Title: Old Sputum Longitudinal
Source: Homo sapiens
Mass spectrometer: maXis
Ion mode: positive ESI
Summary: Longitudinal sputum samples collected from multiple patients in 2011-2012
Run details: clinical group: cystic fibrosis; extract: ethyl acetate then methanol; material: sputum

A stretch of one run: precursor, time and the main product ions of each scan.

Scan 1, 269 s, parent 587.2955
moz <- c(173.070, 235.133, 419.071, 436.908, 437.192, 438.196, 476.999, 518.337, 541.367, 566.254)
abundance <- c(39, 19, 18, 18, 100, 27, 20, 18, 22, 19)

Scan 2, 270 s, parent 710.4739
moz <- c(202.087, 214.108, 244.116, 245.081, 250.074, 437.190, 438.193, 439.197, 476.530, 629.263)
abundance <- c(13, 11, 14, 11, 13, 100, 42, 18, 11, 11)

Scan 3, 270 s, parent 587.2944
moz <- c(110.067, 172.094, 226.944, 309.166, 346.959, 391.011, 419.026, 437.196, 439.194, 489.036)
abundance <- c(60, 56, 55, 57, 60, 57, 60, 100, 71, 56)

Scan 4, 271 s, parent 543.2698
moz <- c(324.901, 352.891, 391.963, 395.485, 417.220, 419.918, 437.187, 438.191, 441.248, 469.326)
abundance <- c(13, 15, 18, 13, 15, 11, 100, 31, 13, 17)

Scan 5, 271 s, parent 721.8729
moz <- c(166.079, 199.175, 200.190, 227.178, 229.158, 437.191, 437.241, 438.186, 611.321, 636.876)
abundance <- c(22, 29, 20, 22, 23, 100, 26, 19, 24, 20)

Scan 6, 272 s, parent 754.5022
moz <- c(186.116, 213.047, 217.073, 217.111, 340.279, 341.288, 342.292, 437.192, 463.821, 564.925)
abundance <- c(24, 25, 26, 24, 100, 44, 27, 45, 26, 28)

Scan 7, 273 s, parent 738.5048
moz <- c(67.951, 187.140, 352.308, 437.187, 453.166, 505.205, 506.265, 534.823, 636.555, 677.853)
abundance <- c(27, 22, 25, 100, 23, 26, 26, 26, 30, 26)

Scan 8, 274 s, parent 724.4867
moz <- c(173.119, 230.075, 305.066, 362.990, 394.184, 406.693, 437.195, 438.193, 439.203, 479.144)
abundance <- c(23, 27, 23, 24, 25, 34, 100, 39, 25, 24)

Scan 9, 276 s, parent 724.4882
moz <- c(132.159, 146.976, 156.982, 184.064, 310.133, 426.270, 437.194, 438.192, 452.828, 470.897)
abundance <- c(16, 16, 12, 12, 12, 13, 100, 58, 16, 12)

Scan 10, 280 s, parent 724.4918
moz <- c(211.123, 309.130, 311.171, 326.898, 415.239, 417.956, 437.191, 438.195, 449.975, 619.277)
abundance <- c(15, 30, 15, 18, 16, 14, 100, 27, 14, 17)

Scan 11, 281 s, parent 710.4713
moz <- c(226.952, 281.060, 324.127, 397.113, 437.191, 438.193, 439.185, 439.192, 440.202, 624.844)
abundance <- c(6, 6, 6, 6, 100, 47, 8, 6, 11, 6)

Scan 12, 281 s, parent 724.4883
moz <- c(124.069, 134.998, 184.067, 188.097, 218.144, 436.227, 437.192, 438.197, 441.286, 573.102)
abundance <- c(9, 10, 12, 12, 10, 11, 100, 21, 10, 9)

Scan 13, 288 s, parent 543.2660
moz <- c(224.040, 229.125, 312.165, 356.939, 378.891, 437.192, 437.911, 438.194, 439.189, 464.924)
abundance <- c(11, 10, 15, 11, 12, 100, 11, 21, 12, 18)

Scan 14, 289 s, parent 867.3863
moz <- c(120.073, 217.094, 339.763, 437.194, 450.883, 453.164, 454.170, 455.169, 456.174, 457.323)
abundance <- c(3, 3, 3, 13, 3, 100, 26, 7, 5, 3)

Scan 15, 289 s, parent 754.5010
moz <- c(185.159, 288.155, 326.898, 340.279, 341.282, 428.231, 437.190, 438.198, 642.835, 647.894)
abundance <- c(13, 14, 15, 100, 40, 13, 65, 20, 15, 15)

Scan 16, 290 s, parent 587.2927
moz <- c(172.091, 227.046, 245.069, 317.945, 406.368, 437.191, 438.195, 439.186, 463.046, 514.305)
abundance <- c(29, 29, 20, 26, 24, 100, 22, 29, 26, 21)

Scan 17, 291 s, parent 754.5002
moz <- c(129.101, 164.004, 166.213, 263.134, 340.279, 341.278, 437.192, 438.197, 453.166, 637.801)
abundance <- c(11, 11, 11, 10, 100, 21, 23, 15, 10, 10)

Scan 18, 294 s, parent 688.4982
moz <- c(109.057, 272.287, 274.269, 275.267, 410.873, 437.192, 451.847, 543.740, 607.133, 686.333)
abundance <- c(20, 15, 100, 19, 18, 17, 15, 15, 19, 17)

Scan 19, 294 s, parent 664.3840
moz <- c(240.166, 245.265, 250.172, 286.152, 429.089, 437.190, 438.186, 474.912, 511.143, 519.857)
abundance <- c(13, 14, 13, 22, 16, 100, 15, 14, 13, 18)

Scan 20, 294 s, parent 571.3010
moz <- c(107.957, 155.076, 265.083, 388.839, 394.228, 426.915, 432.839, 436.215, 437.193, 481.171)
abundance <- c(49, 47, 37, 35, 38, 58, 38, 60, 100, 43)

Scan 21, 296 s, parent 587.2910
moz <- c(87.035, 151.030, 173.071, 175.072, 263.066, 349.171, 365.218, 437.189, 438.196, 477.886)
abundance <- c(18, 19, 30, 18, 23, 21, 20, 100, 20, 19)

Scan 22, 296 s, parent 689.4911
moz <- c(124.071, 163.902, 194.084, 220.082, 274.269, 275.274, 340.177, 392.066, 423.887, 437.193)
abundance <- c(15, 14, 14, 14, 100, 24, 16, 16, 14, 24)

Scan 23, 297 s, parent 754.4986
moz <- c(130.041, 338.119, 340.281, 341.288, 437.194, 438.195, 474.158, 509.884, 615.772, 648.893)
abundance <- c(12, 14, 100, 29, 44, 23, 14, 13, 12, 12)

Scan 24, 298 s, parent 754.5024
moz <- c(222.017, 340.279, 341.280, 396.435, 436.901, 437.191, 438.195, 439.198, 564.032, 587.225)
abundance <- c(9, 100, 26, 7, 9, 40, 15, 10, 9, 9)

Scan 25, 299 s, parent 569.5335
moz <- c(188.796, 296.257, 367.195, 377.089, 423.731, 437.198, 438.205, 462.503, 474.141, 522.153)
abundance <- c(16, 100, 16, 18, 17, 28, 29, 15, 15, 17)

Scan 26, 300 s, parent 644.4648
moz <- c(230.244, 230.272, 303.889, 417.236, 437.185, 480.822, 490.282, 546.294, 559.138, 609.365)
abundance <- c(100, 22, 23, 25, 38, 24, 21, 28, 23, 25)

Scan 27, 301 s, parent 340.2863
moz <- c(123.111, 178.990, 179.053, 182.924, 209.922, 240.227, 243.892, 291.165, 296.252, 337.887)
abundance <- c(25, 14, 23, 16, 12, 100, 32, 17, 18, 15)

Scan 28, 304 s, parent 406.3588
moz <- c(132.094, 133.926, 212.228, 238.248, 240.266, 256.263, 300.285, 301.291, 344.311, 345.318)
abundance <- c(7, 5, 7, 10, 9, 6, 100, 22, 44, 6)

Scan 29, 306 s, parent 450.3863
moz <- c(132.095, 154.930, 237.212, 267.115, 300.288, 356.924, 376.845, 389.356, 393.075, 450.381)
abundance <- c(30, 31, 34, 32, 100, 51, 35, 34, 32, 95)

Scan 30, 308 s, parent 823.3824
moz <- c(222.008, 258.081, 376.200, 409.156, 410.164, 437.194, 438.189, 514.391, 610.333, 694.687)
abundance <- c(29, 27, 29, 66, 58, 100, 75, 36, 31, 30)

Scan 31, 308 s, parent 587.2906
moz <- c(115.958, 173.073, 174.073, 311.297, 336.923, 437.189, 438.189, 439.211, 446.883, 471.161)
abundance <- c(31, 58, 32, 44, 42, 100, 37, 35, 35, 37)

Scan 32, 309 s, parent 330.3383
moz <- c(105.072, 106.079, 118.898, 150.114, 169.956, 231.042, 251.019, 254.197, 312.320, 330.336)
abundance <- c(26, 24, 25, 24, 24, 34, 25, 24, 29, 100)

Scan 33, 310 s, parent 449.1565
moz <- c(117.010, 148.112, 228.051, 337.020, 338.029, 346.252, 348.395, 393.082, 394.083, 395.105)
abundance <- c(15, 13, 15, 100, 14, 14, 14, 47, 16, 13)

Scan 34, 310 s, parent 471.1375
moz <- c(107.055, 119.081, 207.061, 285.308, 369.065, 373.197, 394.074, 463.260, 466.796, 469.370)
abundance <- c(92, 95, 72, 88, 100, 69, 84, 75, 75, 72)

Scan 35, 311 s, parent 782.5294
moz <- c(271.103, 315.029, 368.313, 368.366, 369.315, 437.192, 438.186, 455.169, 512.146, 644.597)
abundance <- c(25, 23, 100, 27, 66, 81, 29, 23, 33, 29)

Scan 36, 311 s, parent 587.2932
moz <- c(141.095, 145.833, 173.074, 174.105, 257.085, 402.898, 413.182, 437.190, 438.195, 439.207)
abundance <- c(20, 21, 30, 23, 19, 21, 21, 100, 25, 25)

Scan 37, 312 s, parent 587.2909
moz <- c(173.071, 174.070, 271.998, 345.001, 432.267, 437.125, 437.190, 438.193, 439.196, 571.346)
abundance <- c(43, 18, 18, 17, 17, 21, 100, 55, 21, 20)

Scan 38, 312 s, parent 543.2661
moz <- c(127.066, 171.101, 272.110, 291.236, 352.432, 385.156, 436.090, 437.192, 437.252, 438.194)
abundance <- c(13, 17, 15, 13, 14, 15, 13, 100, 17, 17)

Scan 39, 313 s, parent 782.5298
moz <- c(143.107, 282.021, 302.691, 368.310, 369.314, 385.167, 393.892, 400.960, 437.191, 680.996)
abundance <- c(23, 22, 23, 100, 24, 19, 23, 19, 23, 19)

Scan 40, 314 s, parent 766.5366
moz <- c(235.121, 396.887, 437.191, 438.196, 438.257, 453.159, 459.180, 591.794, 632.732, 679.107)
abundance <- c(12, 12, 100, 16, 15, 13, 11, 11, 11, 12)

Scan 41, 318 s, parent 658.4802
moz <- c(137.002, 244.261, 245.262, 325.274, 437.198, 438.191, 438.222, 490.877, 521.164, 527.569)
abundance <- c(15, 100, 26, 18, 56, 34, 17, 16, 18, 16)

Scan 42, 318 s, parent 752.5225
moz <- c(107.961, 340.155, 437.194, 438.196, 439.200, 453.164, 463.213, 530.851, 657.873, 662.582)
abundance <- c(12, 13, 100, 35, 21, 12, 13, 13, 15, 16)

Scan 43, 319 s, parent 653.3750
moz <- c(89.034, 191.124, 241.097, 427.055, 437.190, 438.191, 439.192, 448.858, 478.857, 563.800)
abundance <- c(10, 11, 24, 13, 100, 35, 20, 11, 11, 11)

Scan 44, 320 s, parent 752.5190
moz <- c(300.102, 437.192, 438.195, 438.236, 439.203, 440.187, 453.163, 466.108, 521.977, 605.242)
abundance <- c(17, 100, 42, 25, 16, 17, 14, 16, 14, 16)

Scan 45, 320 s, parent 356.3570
moz <- c(158.975, 173.017, 242.109, 248.077, 290.019, 299.893, 300.183, 312.203, 329.153, 335.362)
abundance <- c(88, 100, 85, 90, 95, 75, 82, 80, 79, 75)

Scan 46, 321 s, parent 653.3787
moz <- c(161.095, 241.098, 407.199, 437.193, 439.202, 446.690, 453.167, 458.272, 582.259, 583.297)
abundance <- c(26, 21, 23, 100, 28, 24, 25, 30, 23, 19)

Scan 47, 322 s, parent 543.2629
moz <- c(127.068, 129.106, 253.053, 278.102, 323.021, 325.044, 344.034, 437.190, 438.191, 439.193)
abundance <- c(10, 9, 9, 9, 10, 9, 10, 100, 25, 11)

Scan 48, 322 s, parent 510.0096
moz <- c(182.935, 203.064, 226.950, 347.986, 349.975, 386.113, 391.416, 442.997, 465.181, 507.325)
abundance <- c(36, 42, 32, 43, 31, 36, 30, 40, 33, 100)

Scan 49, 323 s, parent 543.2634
moz <- c(143.002, 175.027, 259.147, 270.007, 437.108, 437.192, 438.200, 451.496, 477.139, 480.482)
abundance <- c(12, 10, 10, 14, 11, 100, 34, 14, 11, 12)

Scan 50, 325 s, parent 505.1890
moz <- c(119.076, 136.985, 145.103, 184.105, 237.059, 284.925, 291.053, 357.056, 437.190, 438.196)
abundance <- c(22, 21, 21, 29, 19, 21, 23, 28, 100, 21)

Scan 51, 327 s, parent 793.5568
moz <- c(216.098, 228.262, 379.147, 437.194, 438.193, 543.221, 605.565, 634.770, 726.608, 739.428)
abundance <- c(14, 15, 16, 100, 39, 16, 22, 17, 14, 15)

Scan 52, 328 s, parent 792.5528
moz <- c(104.996, 377.251, 437.190, 438.198, 439.194, 501.888, 528.822, 605.540, 605.766, 772.702)
abundance <- c(21, 14, 100, 20, 32, 13, 14, 24, 12, 12)

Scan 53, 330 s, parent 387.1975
moz <- c(101.051, 128.959, 159.073, 169.041, 175.011, 231.074, 256.177, 284.290, 328.316, 331.128)
abundance <- c(15, 14, 15, 14, 100, 22, 14, 37, 46, 20)

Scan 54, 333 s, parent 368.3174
moz <- c(107.080, 119.085, 123.076, 127.030, 178.054, 181.091, 215.125, 219.056, 219.896, 247.222)
abundance <- c(90, 95, 100, 79, 89, 94, 94, 73, 92, 100)

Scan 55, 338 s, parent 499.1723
moz <- c(142.997, 203.025, 228.229, 233.024, 247.053, 261.059, 277.069, 319.080, 365.093, 489.195)
abundance <- c(100, 51, 51, 44, 63, 49, 84, 48, 61, 52)

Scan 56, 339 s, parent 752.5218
moz <- c(159.839, 184.061, 300.110, 337.232, 338.078, 338.307, 437.190, 438.195, 438.232, 439.194)
abundance <- c(9, 11, 7, 8, 8, 11, 100, 24, 8, 10)

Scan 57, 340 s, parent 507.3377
moz <- c(134.999, 218.080, 325.288, 349.826, 407.199, 417.964, 433.071, 437.219, 438.186, 496.474)
abundance <- c(70, 83, 100, 96, 71, 71, 73, 76, 77, 76)

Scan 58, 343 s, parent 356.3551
moz <- c(106.082, 137.039, 178.977, 265.903, 317.736, 332.207, 336.324, 338.339, 338.374, 354.330)
abundance <- c(31, 26, 35, 27, 33, 27, 32, 30, 28, 100)

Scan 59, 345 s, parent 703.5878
moz <- c(175.114, 184.068, 185.070, 213.015, 251.123, 255.210, 292.201, 292.953, 338.283, 437.189)
abundance <- c(16, 100, 31, 15, 19, 18, 16, 16, 16, 56)

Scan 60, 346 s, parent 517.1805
moz <- c(129.984, 144.950, 249.018, 303.931, 319.087, 365.093, 382.071, 414.275, 435.974, 440.856)
abundance <- c(88, 68, 67, 100, 70, 71, 79, 70, 73, 73)

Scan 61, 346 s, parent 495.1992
moz <- c(179.041, 181.020, 195.032, 207.075, 209.054, 246.045, 313.111, 316.125, 348.217, 369.200)
abundance <- c(72, 100, 49, 60, 51, 50, 95, 56, 50, 50)

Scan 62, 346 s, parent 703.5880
moz <- c(184.067, 185.076, 285.110, 338.141, 338.305, 350.895, 437.190, 622.083, 662.285, 687.094)
abundance <- c(100, 16, 12, 13, 13, 13, 21, 15, 13, 14)

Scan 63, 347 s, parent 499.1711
moz <- c(185.008, 185.081, 199.064, 233.039, 269.063, 274.112, 307.080, 337.093, 337.128, 365.093)
abundance <- c(37, 34, 34, 65, 35, 38, 34, 100, 43, 37)

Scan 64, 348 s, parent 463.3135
moz <- c(213.120, 239.917, 254.940, 307.117, 341.269, 350.199, 351.028, 352.052, 356.352, 361.143)
abundance <- c(71, 71, 85, 88, 76, 100, 84, 74, 75, 84)

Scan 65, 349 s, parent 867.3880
moz <- c(101.015, 187.138, 437.184, 449.161, 451.209, 452.211, 453.162, 453.200, 455.317, 456.171)
abundance <- c(12, 13, 17, 14, 45, 18, 100, 18, 17, 17)

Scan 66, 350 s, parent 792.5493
moz <- c(184.067, 256.158, 360.859, 375.271, 378.334, 382.322, 437.192, 438.194, 451.200, 479.118)
abundance <- c(19, 18, 18, 20, 47, 20, 100, 25, 21, 18)

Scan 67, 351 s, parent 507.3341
moz <- c(159.056, 191.108, 233.118, 278.912, 299.301, 303.106, 435.936, 437.190, 438.190, 507.332)
abundance <- c(19, 18, 20, 20, 17, 18, 17, 31, 32, 100)

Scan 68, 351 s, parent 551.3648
moz <- c(79.937, 95.079, 150.039, 167.048, 264.950, 414.814, 462.820, 521.418, 549.317, 551.357)
abundance <- c(20, 21, 21, 22, 21, 22, 22, 22, 24, 100)

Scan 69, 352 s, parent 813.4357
moz <- c(154.035, 159.002, 184.068, 313.192, 396.342, 397.348, 399.209, 400.226, 437.199, 438.210)
abundance <- c(35, 38, 58, 34, 65, 34, 100, 56, 40, 49)

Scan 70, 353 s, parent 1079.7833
moz <- c(240.092, 399.229, 433.700, 437.185, 438.200, 440.204, 517.292, 977.620, 986.780, 1077.200)
abundance <- c(28, 29, 26, 100, 87, 36, 43, 27, 30, 30)

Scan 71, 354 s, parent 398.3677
moz <- c(102.081, 103.050, 150.104, 185.999, 258.117, 336.322, 337.322, 338.334, 382.361, 396.342)
abundance <- c(24, 29, 26, 23, 29, 100, 27, 54, 45, 62)

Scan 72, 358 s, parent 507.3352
moz <- c(186.159, 193.041, 236.955, 240.984, 243.110, 246.888, 252.980, 345.811, 395.469, 432.950)
abundance <- c(94, 73, 100, 100, 83, 78, 91, 83, 100, 78)

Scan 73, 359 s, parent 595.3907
moz <- c(291.196, 315.082, 320.918, 344.130, 357.970, 392.866, 437.183, 480.290, 552.936, 595.384)
abundance <- c(29, 23, 23, 25, 25, 26, 70, 24, 29, 100)

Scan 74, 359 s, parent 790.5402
moz <- c(164.976, 375.248, 376.311, 378.334, 380.347, 435.176, 437.188, 438.200, 439.203, 605.545)
abundance <- c(15, 17, 24, 23, 23, 15, 100, 15, 15, 27)

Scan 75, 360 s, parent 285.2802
moz <- c(106.981, 113.050, 114.961, 132.902, 153.051, 182.010, 199.960, 239.116, 274.010, 283.118)
abundance <- c(42, 100, 44, 42, 50, 38, 40, 38, 40, 42)

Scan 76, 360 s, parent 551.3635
moz <- c(134.081, 195.114, 226.950, 259.134, 288.003, 343.211, 351.245, 402.866, 548.468, 551.357)
abundance <- c(26, 23, 23, 22, 25, 26, 30, 22, 27, 100)

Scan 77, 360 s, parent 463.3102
moz <- c(157.072, 194.054, 256.875, 313.136, 356.347, 361.207, 366.090, 400.374, 438.199, 463.304)
abundance <- c(26, 30, 33, 22, 25, 24, 23, 23, 28, 100)

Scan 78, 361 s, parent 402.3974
moz <- c(70.057, 78.974, 93.940, 234.892, 338.340, 339.100, 339.342, 340.351, 400.375, 402.395)
abundance <- c(16, 17, 18, 21, 100, 17, 29, 34, 55, 24)

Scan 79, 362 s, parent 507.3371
moz <- c(239.085, 278.906, 308.904, 330.823, 345.220, 352.316, 377.193, 437.189, 488.175, 507.330)
abundance <- c(12, 11, 13, 13, 11, 20, 11, 20, 10, 100)

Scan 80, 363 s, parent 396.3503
moz <- c(110.940, 184.069, 218.903, 296.917, 325.826, 336.321, 336.375, 338.329, 363.855, 393.178)
abundance <- c(85, 92, 78, 92, 82, 100, 100, 90, 83, 87)

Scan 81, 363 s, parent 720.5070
moz <- c(163.101, 184.069, 185.083, 228.951, 352.314, 391.158, 396.340, 499.181, 572.197, 594.570)
abundance <- c(21, 19, 24, 20, 100, 43, 20, 18, 19, 16)

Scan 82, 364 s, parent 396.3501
moz <- c(109.091, 137.009, 147.073, 151.901, 267.167, 269.059, 303.716, 323.038, 336.321, 379.313)
abundance <- c(70, 74, 95, 75, 79, 86, 79, 81, 77, 100)

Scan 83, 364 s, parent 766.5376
moz <- c(107.959, 134.999, 352.313, 396.344, 397.344, 437.190, 438.194, 439.193, 455.147, 596.755)
abundance <- c(6, 7, 8, 31, 17, 100, 20, 6, 6, 6)

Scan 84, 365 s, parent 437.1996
moz <- c(177.092, 213.146, 232.924, 291.291, 296.681, 308.380, 309.174, 327.881, 367.774, 437.194)
abundance <- c(41, 42, 32, 37, 36, 38, 34, 43, 34, 100)

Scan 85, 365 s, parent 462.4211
moz <- c(195.963, 238.160, 356.350, 357.353, 364.213, 400.373, 401.375, 408.911, 426.841, 442.876)
abundance <- c(21, 32, 59, 33, 39, 100, 20, 21, 25, 23)

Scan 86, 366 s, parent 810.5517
moz <- c(184.066, 235.127, 299.046, 396.341, 397.347, 437.191, 484.717, 592.380, 600.128, 708.891)
abundance <- c(75, 39, 41, 100, 61, 68, 58, 52, 44, 47)

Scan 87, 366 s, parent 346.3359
moz <- c(88.068, 103.028, 118.079, 205.153, 298.104, 298.252, 298.305, 299.312, 300.310, 305.320)
abundance <- c(18, 23, 35, 22, 21, 31, 100, 37, 19, 27)

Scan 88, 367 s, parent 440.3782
moz <- c(119.083, 261.178, 266.284, 272.987, 273.135, 302.964, 315.149, 365.865, 421.168, 437.190)
abundance <- c(77, 67, 68, 83, 64, 59, 65, 62, 69, 100)

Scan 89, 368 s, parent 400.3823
moz <- c(153.130, 167.097, 196.013, 296.292, 309.139, 338.337, 339.342, 340.352, 359.242, 382.355)
abundance <- c(11, 11, 11, 12, 12, 100, 15, 14, 11, 18)

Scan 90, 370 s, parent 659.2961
moz <- c(158.963, 331.388, 378.326, 379.339, 379.383, 380.236, 380.333, 544.896, 643.599, 657.381)
abundance <- c(68, 56, 100, 63, 54, 61, 53, 48, 58, 46)

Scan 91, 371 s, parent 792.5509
moz <- c(172.050, 295.154, 378.327, 435.171, 437.192, 438.191, 503.159, 545.913, 605.552, 605.590)
abundance <- c(19, 19, 19, 27, 100, 72, 19, 18, 27, 19)

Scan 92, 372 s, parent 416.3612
moz <- c(67.907, 107.078, 145.007, 180.935, 256.261, 257.260, 273.151, 304.882, 339.220, 374.955)
abundance <- c(28, 20, 20, 25, 100, 82, 21, 21, 22, 22)

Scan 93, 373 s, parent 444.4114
moz <- c(184.064, 229.074, 242.150, 294.310, 338.337, 339.335, 352.305, 382.367, 383.364, 417.492)
abundance <- c(38, 37, 35, 39, 73, 49, 40, 100, 45, 42)

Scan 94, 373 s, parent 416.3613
moz <- c(119.078, 129.047, 133.060, 142.050, 171.057, 256.262, 270.281, 356.350, 371.212, 409.152)
abundance <- c(77, 36, 38, 39, 36, 100, 38, 72, 37, 37)

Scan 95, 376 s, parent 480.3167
moz <- c(249.964, 309.905, 326.848, 339.287, 339.338, 340.284, 341.304, 343.153, 462.905, 478.774)
abundance <- c(34, 39, 31, 100, 31, 37, 38, 42, 36, 38)

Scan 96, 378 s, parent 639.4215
moz <- c(171.016, 271.067, 342.265, 367.162, 393.081, 440.404, 525.172, 533.181, 581.237, 582.235)
abundance <- c(61, 53, 49, 47, 61, 46, 62, 49, 100, 83)

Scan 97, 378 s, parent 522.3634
moz <- c(127.065, 184.070, 185.072, 285.009, 339.283, 378.844, 405.170, 451.483, 456.808, 466.722)
abundance <- c(12, 100, 13, 12, 12, 12, 12, 12, 12, 13)

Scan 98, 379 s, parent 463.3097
moz <- c(128.943, 186.083, 228.232, 270.007, 275.124, 350.865, 371.872, 377.158, 378.306, 436.247)
abundance <- c(76, 100, 72, 75, 78, 80, 87, 68, 86, 80)

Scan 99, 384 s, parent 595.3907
moz <- c(144.072, 227.205, 296.225, 371.155, 394.338, 408.794, 421.212, 455.669, 512.119, 535.748)
abundance <- c(59, 61, 86, 67, 78, 100, 61, 71, 81, 70)

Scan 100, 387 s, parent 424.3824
moz <- c(158.953, 252.006, 321.141, 336.916, 357.141, 381.160, 405.159, 420.176, 421.229, 422.229)
abundance <- c(28, 42, 87, 30, 40, 30, 64, 35, 79, 100)
